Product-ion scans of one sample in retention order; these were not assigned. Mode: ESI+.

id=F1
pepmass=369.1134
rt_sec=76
MZ	INTENSITY
369.114	999
367.232	90
367.143	350
366.140	263
354.117	72
352.077	66
349.139	117
332.158	69
327.066	99
311.063	72
233.076	117
221.117	69
217.103	66
212.096	69
210.089	66
207.062	66
202.064	66
188.065	69
163.075	93
155.030	69
153.091	69
109.066	84

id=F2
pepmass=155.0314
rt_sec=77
MZ	INTENSITY
155.032	144
139.075	125
138.026	113
137.022	999
136.107	67
136.014	33
131.045	38
131.013	36
124.049	38
121.069	34
113.093	31
112.001	31
111.079	36
111.042	70
110.031	38
109.062	30
109.033	34
106.989	31
100.985	30
96.018	31
95.051	36
91.053	31

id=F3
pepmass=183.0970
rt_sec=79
MZ	INTENSITY
183.097	999
181.077	31
167.035	26
165.088	53
159.966	102
155.065	60
154.054	30
153.056	47
148.983	26
141.959	47
139.073	29
138.102	26
137.062	27
133.062	27
127.072	31
126.971	28
126.027	35
125.098	42
125.058	26
125.016	42
97.966	47
95.047	41

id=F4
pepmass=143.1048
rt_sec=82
MZ	INTENSITY
143.105	743
141.111	35
139.982	26
139.059	26
126.099	141
125.095	999
125.060	26
122.033	31
120.041	30
118.044	107
112.086	33
110.075	25
109.040	88
108.087	48
107.084	804
105.071	26
100.035	30
97.971	27
97.098	240
95.086	26
91.053	27
91.031	26

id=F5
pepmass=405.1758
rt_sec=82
MZ	INTENSITY
360.172	114
359.171	389
342.162	86
341.161	131
307.101	86
263.077	593
257.047	86
246.074	162
245.067	999
228.074	100
217.073	152
199.062	282
181.052	145
173.045	127
163.075	93
155.034	79
147.032	83
146.057	79
137.026	117
127.004	79
108.996	76
98.975	76

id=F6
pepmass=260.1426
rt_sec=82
MZ	INTENSITY
258.090	48
251.187	43
245.068	61
243.030	167
242.021	60
217.074	207
199.061	56
182.085	81
180.137	46
180.089	999
171.084	186
165.088	50
162.077	124
158.081	41
155.036	58
153.063	41
144.061	80
143.105	189
132.099	99
130.050	48
118.046	73
109.043	43

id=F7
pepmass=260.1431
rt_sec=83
MZ	INTENSITY
245.067	60
243.197	30
243.154	30
243.031	95
242.019	32
217.072	115
207.143	34
199.065	78
198.115	30
189.092	32
183.981	34
182.085	35
181.089	49
181.019	31
180.089	999
171.083	152
144.111	46
143.105	164
127.052	29
125.097	45
107.087	30
100.032	28

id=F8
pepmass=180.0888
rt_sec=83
MZ	INTENSITY
180.089	909
177.039	87
174.927	90
172.213	94
171.083	603
171.026	87
159.091	87
158.007	75
144.110	113
143.106	999
138.034	94
131.013	94
127.052	98
125.098	185
125.059	87
123.052	90
123.037	166
109.039	98
107.071	102
105.034	98
100.034	75
91.029	98

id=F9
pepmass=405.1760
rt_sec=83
MZ	INTENSITY
360.180	103
359.174	204
342.158	138
264.082	91
263.079	457
251.095	72
246.070	103
245.105	81
245.067	999
235.083	97
227.051	75
217.072	128
202.048	75
200.069	72
199.062	235
181.054	225
179.042	85
179.010	75
149.061	75
143.107	72
137.027	106
96.993	85

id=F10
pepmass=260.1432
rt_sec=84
MZ	INTENSITY
260.140	46
258.245	71
245.065	110
243.031	125
242.015	69
219.035	40
217.074	47
216.085	43
214.032	32
199.064	72
189.096	58
183.979	39
182.084	46
180.090	999
171.085	248
162.077	48
144.106	37
144.058	45
143.105	140
142.067	30
125.097	57
107.085	67

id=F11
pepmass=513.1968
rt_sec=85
MZ	INTENSITY
513.193	122
431.119	61
371.164	66
371.096	346
369.081	168
366.088	64
359.169	61
356.091	58
354.089	196
353.089	999
352.073	104
309.069	66
273.080	58
247.005	89
233.049	61
217.080	79
199.062	99
183.117	58
183.093	58
165.044	58
155.035	163
140.981	58

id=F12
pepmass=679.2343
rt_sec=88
MZ	INTENSITY
651.560	47
646.121	45
635.030	50
565.770	47
549.079	56
526.556	47
499.308	45
427.108	60
385.234	45
378.037	47
367.140	99
366.138	393
365.134	999
339.125	67
338.106	155
337.102	585
317.143	45
302.972	47
300.121	50
265.800	47
211.024	52
163.083	80

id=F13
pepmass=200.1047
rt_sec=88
MZ	INTENSITY
200.106	999
191.030	52
185.051	48
183.060	57
183.034	48
181.080	55
178.093	55
169.045	55
165.077	48
164.093	48
162.936	48
162.120	48
157.093	48
155.075	57
151.065	52
139.047	55
138.027	48
127.041	59
121.100	57
113.129	48
107.048	142
99.084	70

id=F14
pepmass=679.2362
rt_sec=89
MZ	INTENSITY
544.017	43
522.172	39
522.036	39
420.001	37
412.105	37
367.139	61
366.138	269
366.084	39
365.133	999
358.960	37
338.107	133
337.103	663
333.087	44
270.047	34
250.869	37
244.023	46
234.947	37
230.969	44
222.040	34
211.050	34
208.102	39
123.048	46

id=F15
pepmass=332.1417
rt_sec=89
MZ	INTENSITY
330.194	57
329.140	44
313.317	44
312.947	57
303.097	46
295.188	44
252.105	61
237.070	53
229.107	53
229.037	44
223.132	44
215.099	48
214.160	50
201.956	44
180.990	50
163.074	53
150.063	129
149.059	999
143.102	46
139.047	53
106.032	96
105.032	149

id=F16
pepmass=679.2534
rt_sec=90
MZ	INTENSITY
664.288	38
660.527	41
559.225	41
528.538	38
417.121	39
403.030	38
366.138	131
365.236	43
365.132	999
357.045	43
339.107	51
338.110	188
337.103	619
335.978	36
332.057	47
310.105	36
239.067	43
239.045	51
230.984	53
229.159	36
213.027	49
107.080	36

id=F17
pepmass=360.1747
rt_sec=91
MZ	INTENSITY
360.178	34
333.178	36
315.096	38
300.076	38
280.107	50
251.073	36
250.092	34
245.074	36
237.882	34
231.062	38
221.132	48
184.092	34
175.145	36
165.996	36
164.077	150
163.073	999
157.077	43
148.991	34
144.081	43
110.073	38
106.036	62
105.032	385

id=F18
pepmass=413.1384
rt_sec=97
MZ	INTENSITY
413.140	999
411.224	89
411.165	116
411.127	382
394.297	82
375.294	82
363.195	89
336.142	92
334.129	99
291.080	82
283.056	75
283.026	85
279.086	82
263.084	78
257.136	92
256.063	75
251.088	89
247.079	92
227.057	78
225.105	112
179.093	78
177.093	75

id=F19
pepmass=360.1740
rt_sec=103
MZ	INTENSITY
345.199	34
343.155	45
340.098	46
321.107	34
307.112	36
307.037	48
289.099	38
261.092	39
243.132	34
241.007	36
233.080	36
229.042	39
221.049	46
205.036	34
174.079	39
164.076	171
163.074	999
155.107	39
137.092	41
119.084	45
106.034	41
105.032	248

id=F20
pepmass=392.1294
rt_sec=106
MZ	INTENSITY
379.876	71
370.682	57
327.080	57
304.087	147
303.084	999
298.076	62
286.078	57
272.129	57
262.099	73
261.098	57
257.985	60
251.045	215
223.096	57
219.061	62
208.094	62
207.057	68
151.040	193
147.041	106
133.097	62
127.984	62
123.041	81
95.041	68

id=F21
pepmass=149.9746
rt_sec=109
MZ	INTENSITY
149.977	999
148.099	67
147.026	61
146.047	97
142.067	83
140.950	61
137.056	164
133.067	67
131.084	53
125.001	64
121.040	86
119.034	67
113.962	105
112.987	55
106.068	55
106.036	122
105.033	461
104.071	55
97.988	53
94.049	64

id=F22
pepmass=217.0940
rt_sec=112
MZ	INTENSITY
201.042	80
197.120	101
194.973	73
179.069	94
173.052	94
167.109	73
165.092	73
153.044	87
145.086	87
144.079	999
142.067	73
139.080	83
129.048	69
123.116	73
118.057	80
117.062	73
116.055	153
113.093	94
113.068	101
105.032	149
103.055	76
97.066	104

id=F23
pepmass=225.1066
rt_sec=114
MZ	INTENSITY
225.108	999
223.094	111
207.095	200
206.088	61
205.073	58
204.931	61
191.907	63
190.047	55
189.052	61
186.075	69
167.058	66
165.123	71
151.095	69
151.072	111
137.059	53
135.078	58
127.106	53
127.009	55
113.959	53
109.100	63
106.035	71
99.040	61

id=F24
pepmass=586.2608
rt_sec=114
MZ	INTENSITY
586.268	999
537.258	84
522.270	102
515.831	80
495.145	77
446.407	77
432.210	84
384.181	84
365.127	102
307.080	84
303.108	175
277.060	84
271.134	80
225.108	87
221.114	84
216.093	77
204.777	80
175.098	91
172.968	102
156.079	77
152.047	77
110.068	251

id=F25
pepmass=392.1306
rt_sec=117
MZ	INTENSITY
327.087	85
317.139	82
315.146	101
306.105	107
304.090	362
303.086	999
275.022	82
223.087	233
194.089	79
193.083	173
179.072	104
165.054	79
163.039	88
161.058	158
151.037	476
149.020	107
147.045	167
139.035	123
127.077	95
123.040	129
123.010	85
95.053	82

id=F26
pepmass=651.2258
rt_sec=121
MZ	INTENSITY
497.475	58
400.746	60
366.137	81
365.130	76
339.107	58
338.104	296
337.103	999
313.172	65
303.003	60
292.087	118
291.083	375
258.090	58
207.063	111
183.098	69
176.062	60
166.057	67
161.058	55
139.037	173
116.070	60
110.071	60
103.057	55
102.054	74

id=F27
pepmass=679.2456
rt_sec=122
MZ	INTENSITY
667.741	38
607.636	38
572.714	38
507.126	40
384.173	42
368.139	49
367.138	95
366.139	338
365.134	999
345.147	38
338.107	142
337.104	463
335.982	42
334.017	38
322.119	38
291.080	52
256.161	47
251.039	38
219.058	42
193.046	45
175.121	38
163.076	45

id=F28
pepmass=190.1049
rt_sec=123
MZ	INTENSITY
181.086	76
172.072	71
171.065	82
167.977	120
159.062	76
155.005	68
154.973	76
150.965	65
149.022	68
145.040	82
144.101	999
142.118	68
133.071	68
129.093	103
127.040	91
125.101	79
119.086	85
118.083	97
116.967	71
115.036	65
97.103	62
91.058	68

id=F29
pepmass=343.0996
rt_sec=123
MZ	INTENSITY
341.147	49
326.092	54
325.090	151
255.058	51
199.061	195
193.047	140
189.119	51
183.101	61
182.054	63
181.049	410
180.912	51
171.099	68
165.050	52
165.020	51
164.076	58
163.074	999
163.035	56
131.084	47
125.023	46
106.035	97
105.032	547
99.044	69

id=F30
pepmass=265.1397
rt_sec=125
MZ	INTENSITY
265.141	476
247.135	380
235.128	143
229.122	194
219.141	190
211.111	135
205.124	202
193.084	206
187.109	436
175.073	206
173.096	131
165.088	190
147.074	309
135.078	178
133.097	139
130.071	163
130.049	999
129.068	274
121.023	119
112.038	182
105.066	190
91.051	147

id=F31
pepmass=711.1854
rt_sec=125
MZ	INTENSITY
711.191	324
580.150	245
579.149	837
428.104	221
427.103	391
421.109	300
409.090	245
403.104	225
366.133	395
365.133	505
291.087	419
289.067	999
283.062	245
271.058	284
247.061	332
233.048	213
165.052	213
163.038	233
149.021	265
139.037	379
127.037	474
123.045	249

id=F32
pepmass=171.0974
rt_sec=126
MZ	INTENSITY
171.098	999
169.048	133
147.036	13
146.032	14
142.057	16
141.052	103
137.096	13
134.832	11
131.018	11
127.072	10
125.057	29
123.008	10
122.097	10
121.054	10
121.032	10
115.944	11
113.059	16
111.083	11
111.041	20
111.006	28
110.011	13
109.028	48

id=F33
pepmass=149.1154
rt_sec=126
MZ	INTENSITY
143.004	101
140.043	87
139.071	101
139.029	98
138.041	109
132.055	87
131.104	119
131.087	138
130.007	148
121.021	83
119.049	138
117.090	148
116.066	90
115.042	94
113.965	130
109.020	94
107.041	105
106.035	264
105.069	148
105.033	999
103.041	90
101.075	83

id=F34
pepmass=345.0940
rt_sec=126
MZ	INTENSITY
345.098	91
343.157	43
343.103	47
327.086	74
317.096	56
299.093	45
211.070	41
197.106	41
194.047	45
193.049	265
183.059	41
181.045	47
171.100	60
168.086	52
165.053	88
164.077	81
163.075	999
163.037	74
137.055	49
123.043	137
106.043	49
105.031	349

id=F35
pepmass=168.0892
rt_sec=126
MZ	INTENSITY
168.089	999
166.126	31
150.120	144
150.031	31
149.115	591
148.075	75
139.074	52
132.060	52
131.105	188
126.969	29
123.074	29
123.041	52
121.100	30
121.048	59
117.089	146
115.003	29
113.991	29
112.047	67
111.005	65
109.029	32
106.039	37
103.038	64

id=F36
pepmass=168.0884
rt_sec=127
MZ	INTENSITY
168.089	999
153.092	64
151.074	87
150.120	124
149.116	739
148.075	72
147.067	64
132.057	57
131.105	176
127.076	67
125.985	57
123.040	59
122.033	59
120.030	59
117.089	208
117.069	62
112.045	99
111.085	64
111.010	59
109.063	106
109.029	57
103.037	57

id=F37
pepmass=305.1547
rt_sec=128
MZ	INTENSITY
305.154	283
285.276	69
285.103	39
273.114	47
251.130	55
249.032	39
245.123	38
225.086	42
211.080	44
209.057	47
197.069	50
183.068	39
181.061	54
171.062	39
152.060	47
151.070	38
138.063	232
137.059	999
136.107	42
123.042	41
122.035	210
94.043	45

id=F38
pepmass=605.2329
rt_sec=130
MZ	INTENSITY
549.153	97
365.137	237
350.106	97
322.112	79
302.099	112
301.103	109
294.076	85
283.109	100
267.088	79
263.130	137
261.112	91
257.104	118
256.079	79
201.005	82
185.077	128
177.054	143
163.073	131
149.056	79
138.060	243
137.058	999
135.045	79
121.069	82

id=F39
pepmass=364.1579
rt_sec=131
MZ	INTENSITY
313.057	121
294.079	306
285.076	159
274.064	194
211.049	190
201.008	271
185.079	999
182.050	224
181.050	383
172.044	125
163.069	172
157.129	146
154.058	151
153.054	159
141.071	112
140.046	134
139.038	202
125.060	177
114.123	134
111.037	116
105.033	112
97.969	112

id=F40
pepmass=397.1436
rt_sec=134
MZ	INTENSITY
397.144	677
395.132	46
387.121	46
355.098	45
345.126	57
337.054	45
333.135	53
300.107	78
291.144	50
281.129	43
247.063	45
228.077	48
227.009	43
221.077	46
213.110	105
210.081	139
209.077	999
187.097	43
167.067	128
161.056	41
149.100	50
147.055	52

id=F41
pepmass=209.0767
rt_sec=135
MZ	INTENSITY
209.078	999
207.022	46
194.055	120
191.065	62
181.084	47
179.065	33
179.030	65
178.058	119
169.116	41
166.061	36
163.038	56
161.096	38
161.053	48
160.988	30
155.102	35
153.087	46
151.038	29
149.057	99
133.099	29
133.028	37
119.014	30
105.035	62

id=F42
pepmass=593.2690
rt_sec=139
MZ	INTENSITY
591.150	115
519.658	115
511.852	115
433.146	147
403.130	144
390.084	86
369.147	86
366.132	140
365.135	449
364.143	104
351.134	90
338.102	86
337.100	251
291.188	86
283.149	190
283.114	155
281.137	151
252.126	248
251.125	999
201.059	90
181.050	205
115.053	90

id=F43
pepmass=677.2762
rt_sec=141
MZ	INTENSITY
625.174	80
564.287	83
549.713	101
463.158	80
409.193	92
366.136	172
365.978	74
365.134	999
364.139	107
338.119	92
337.103	635
333.080	77
293.097	86
292.078	86
291.082	347
239.082	77
211.117	74
163.038	163
147.047	116
140.109	86
139.039	231
110.065	71

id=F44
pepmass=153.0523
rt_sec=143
MZ	INTENSITY
153.053	777
151.039	72
143.052	68
137.061	58
135.075	56
132.025	63
131.030	61
126.061	152
125.094	82
125.058	999
122.049	49
114.034	58
113.059	70
111.077	54
111.037	49
110.071	49
110.034	126
105.028	68
96.003	65
95.049	96
93.086	49
93.032	329

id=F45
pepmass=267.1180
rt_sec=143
MZ	INTENSITY
267.118	999
265.142	72
265.104	104
251.085	50
249.145	133
221.031	50
215.077	50
211.069	59
209.113	99
179.066	59
175.072	61
163.106	63
141.088	86
140.986	56
139.113	50
139.066	56
130.082	52
129.070	66
124.016	56
116.963	63
92.057	63
91.052	52

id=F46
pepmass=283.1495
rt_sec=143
MZ	INTENSITY
283.149	999
281.132	310
266.133	72
265.137	220
265.032	69
259.025	130
249.150	191
246.061	66
242.014	64
241.016	85
238.145	64
236.128	64
231.134	109
225.106	66
223.132	87
214.084	85
185.125	72
165.085	69
153.091	66
127.037	66
117.065	80
105.068	64

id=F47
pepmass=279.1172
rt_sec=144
MZ	INTENSITY
279.119	999
277.029	168
243.158	161
243.121	258
241.014	226
231.032	155
225.156	155
225.117	180
225.089	187
221.082	161
207.138	232
191.038	168
181.086	161
163.110	155
149.019	168
147.118	245
145.104	174
141.088	400
138.954	174
123.081	168
120.080	438
91.895	161

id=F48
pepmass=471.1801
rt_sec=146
MZ	INTENSITY
471.182	999
469.165	44
468.165	30
451.159	32
401.123	39
359.130	30
338.135	30
329.086	30
328.030	35
317.054	29
293.101	38
283.112	52
281.133	43
244.089	35
243.081	129
225.072	52
209.078	81
181.046	42
156.074	29
155.071	41
132.071	30
126.054	35

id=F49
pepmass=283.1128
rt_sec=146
MZ	INTENSITY
283.113	999
281.131	688
267.152	132
267.119	148
265.139	552
249.148	132
249.111	175
227.141	105
225.081	117
223.087	101
221.109	144
213.129	109
211.061	101
201.087	117
198.056	109
193.124	105
190.140	105
153.054	101
139.113	171
125.095	206
107.084	97
98.902	97

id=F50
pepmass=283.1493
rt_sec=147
MZ	INTENSITY
283.150	999
281.135	214
281.096	40
266.155	40
265.138	215
247.243	24
243.101	25
221.126	24
219.138	36
211.093	34
209.115	36
207.104	38
205.187	23
205.116	39
177.172	26
177.054	27
169.066	23
129.070	43
121.106	23
111.081	24
110.059	24
105.032	40

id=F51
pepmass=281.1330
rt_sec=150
MZ	INTENSITY
281.134	999
279.123	105
266.156	49
265.139	313
263.122	61
256.063	40
251.094	38
247.134	55
242.085	43
225.110	55
223.127	40
205.121	52
191.069	40
184.054	38
183.098	70
167.101	38
138.090	41
130.075	41
127.043	38
125.101	36
105.070	40
102.090	36

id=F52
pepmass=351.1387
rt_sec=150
MZ	INTENSITY
351.141	999
349.162	169
348.241	111
303.107	99
299.147	103
293.145	91
291.168	91
289.139	99
283.086	116
281.179	111
249.111	111
249.086	91
227.156	91
197.123	99
194.109	87
193.057	95
184.070	103
167.035	91
139.073	87
134.103	107
105.951	91
98.973	91

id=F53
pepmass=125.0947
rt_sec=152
MZ	INTENSITY
125.095	578
123.076	56
122.029	61
116.017	66
109.101	56
109.065	44
108.086	97
107.085	999
105.067	78
97.099	58

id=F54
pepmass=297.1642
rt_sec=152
MZ	INTENSITY
297.166	999
295.149	176
295.114	87
282.167	59
257.248	74
255.122	59
246.120	82
245.118	106
203.104	65
203.067	76
191.102	85
189.095	59
187.075	93
177.088	91
173.093	59
157.065	72
149.059	215
121.066	124
109.103	56
107.050	54
105.065	56
91.054	54

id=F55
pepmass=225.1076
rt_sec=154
MZ	INTENSITY
225.109	999
209.153	93
209.078	141
207.101	145
197.103	100
190.088	89
182.128	108
182.075	104
167.100	134
165.089	97
164.070	186
163.945	89
146.060	93
145.099	171
143.109	93
133.099	126
132.080	89
125.094	100
124.078	89
109.101	108
107.087	111
103.051	97

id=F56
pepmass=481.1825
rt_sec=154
MZ	INTENSITY
452.183	120
328.135	95
327.122	111
316.121	148
315.122	762
311.103	129
297.112	329
283.148	129
281.135	129
271.096	123
268.122	105
265.081	145
253.089	98
239.070	114
238.090	111
221.055	101
211.078	117
193.059	132
151.040	175
138.062	101
137.058	999
122.033	105

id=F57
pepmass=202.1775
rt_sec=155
MZ	INTENSITY
202.179	496
185.083	56
182.091	56
173.062	66
167.109	119
159.119	96
158.116	175
155.972	53
151.107	53
144.111	129
143.833	61
143.105	999
141.090	109
140.045	63
132.098	53
128.060	63
127.038	63
123.114	58
123.048	56
121.016	76
112.041	56
105.034	68

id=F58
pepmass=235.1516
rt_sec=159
MZ	INTENSITY
233.116	100
233.074	153
219.100	301
218.148	157
217.144	726
217.084	116
196.079	88
190.068	141
189.097	97
187.082	78
158.057	91
151.041	94
145.060	122
144.107	81
143.106	429
134.894	97
126.099	172
125.095	999
115.056	88
107.084	219
102.043	75
97.100	307

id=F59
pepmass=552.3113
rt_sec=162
MZ	INTENSITY
552.313	521
550.179	80
549.156	103
459.266	82
457.761	94
379.197	80
365.134	91
343.101	192
338.106	312
337.103	637
325.089	115
281.135	162
276.125	109
269.159	88
267.117	94
266.143	124
213.067	94
199.058	206
181.048	999
175.983	80
153.059	136
123.046	91

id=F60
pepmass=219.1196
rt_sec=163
MZ	INTENSITY
201.110	484
201.089	359
190.097	173
189.091	999
186.065	155
183.100	201
174.069	353
169.064	234
159.079	265
158.072	158
157.066	277
155.060	170
146.070	134
145.065	378
131.084	183
131.049	283
129.053	466
128.061	335
116.059	244
115.053	469
111.043	183
101.058	250

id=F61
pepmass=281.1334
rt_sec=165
MZ	INTENSITY
281.135	999
279.154	33
279.120	76
266.147	27
265.142	45
264.130	30
251.125	49
247.130	47
227.128	29
227.117	30
225.108	27
207.065	34
175.107	35
165.090	61
159.118	40
159.081	32
149.022	38
139.113	26
139.035	72
123.042	42
109.065	42
100.111	26

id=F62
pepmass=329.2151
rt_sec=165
MZ	INTENSITY
329.217	999
327.215	40
311.205	73
301.093	35
293.103	33
270.166	45
237.089	48
209.114	40
207.062	50
204.154	29
175.118	65
162.061	31
159.099	31
158.089	44
155.105	32
155.045	30
149.057	204
145.015	29
116.072	29
112.089	32
109.099	51
105.032	112

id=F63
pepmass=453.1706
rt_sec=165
MZ	INTENSITY
415.048	76
379.162	85
344.102	110
343.101	122
325.086	161
293.137	99
267.154	204
227.089	402
209.083	99
199.055	116
191.067	212
187.071	119
182.051	110
181.049	999
175.016	102
171.063	113
155.069	204
153.050	212
140.045	116
130.082	76
109.062	79
108.025	93

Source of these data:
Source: Homo sapiens
Instrument: maXis
Material: skin swab
Dataset: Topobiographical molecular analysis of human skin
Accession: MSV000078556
